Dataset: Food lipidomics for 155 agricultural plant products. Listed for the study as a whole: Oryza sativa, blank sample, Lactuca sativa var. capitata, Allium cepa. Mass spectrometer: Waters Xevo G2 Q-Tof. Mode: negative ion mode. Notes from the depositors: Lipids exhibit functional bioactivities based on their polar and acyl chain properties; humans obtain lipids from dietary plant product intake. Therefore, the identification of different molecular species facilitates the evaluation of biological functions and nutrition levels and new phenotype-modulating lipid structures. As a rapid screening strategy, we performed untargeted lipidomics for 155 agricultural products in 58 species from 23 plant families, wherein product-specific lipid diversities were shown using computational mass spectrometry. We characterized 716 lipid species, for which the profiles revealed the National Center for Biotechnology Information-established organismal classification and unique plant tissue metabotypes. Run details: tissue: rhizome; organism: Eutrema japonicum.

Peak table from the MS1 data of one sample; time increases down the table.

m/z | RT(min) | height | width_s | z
670.466 | 5.99 | 3.3e2 | 3 | -
947.717 | 5.99 | 2.4e2 | 3 | -
1461.885 | 5.99 | 1.4e2 | 2 | -
741.626 | 5.99 | 2.9e2 | 3 | -
900.671 | 5.99 | 2.9e2 | 2 | -
740.633 | 6.00 | 3.7e2 | 2 | -
691.437 | 6.00 | 3.8e2 | 7 | -
121.041 | 6.00 | 2.9e2 | 4 | -
836.628 | 6.00 | 2.8e2 | 1 | -
741.651 | 6.00 | 2.0e2 | 2 | -
221.844 | 6.01 | 2.2e2 | 2 | -
670.458 | 6.01 | 2.9e2 | 3 | -
924.603 | 6.01 | 2.5e2 | 2 | -
920.692 | 6.02 | 3.9e2 | 2 | -
159.977 | 6.02 | 3.5e2 | 3 | -
931.732 | 6.02 | 3.4e2 | 2 | -
195.815 | 6.02 | 3.1e2 | 2 | -
812.625 | 6.02 | 2.7e2 | 2 | -
322.721 | 6.02 | 2.6e2 | 2 | -
923.605 | 6.02 | 2.5e2 | 2 | -
219.848 | 6.02 | 2.5e2 | 2 | -
1462.879 | 6.02 | 2.5e2 | 2 | -
837.617 | 6.02 | 2.2e2 | 3 | -
907.632 | 6.02 | 2.0e2 | 1 | -
950.631 | 6.02 | 1.6e2 | 3 | -
1045.707 | 6.02 | 1.6e2 | 2 | -
136.052 | 6.02 | 1.6e2 | 2 | -
848.664 | 6.03 | 1.3e2 | 2 | -
142.883 | 6.03 | 1.8e2 | 3 | -
733.446 | 6.03 | 1.2e2 | 3 | -
952.587 | 6.04 | 2.4e2 | 3 | -
954.706 | 6.04 | 2.2e2 | 2 | -
286.758 | 6.04 | 1.7e2 | 3 | -
112.041 | 6.04 | 1.4e2 | 3 | -
828.651 | 6.04 | 3.1e2 | 3 | -
261.894 | 6.04 | 1.6e2 | 3 | -
123.054 | 6.04 | 1.5e2 | 4 | -
134.037 | 6.04 | 1.4e2 | 4 | -
199.804 | 6.05 | 2.5e2 | 4 | -
936.613 | 6.05 | 3.2e2 | 3 | -
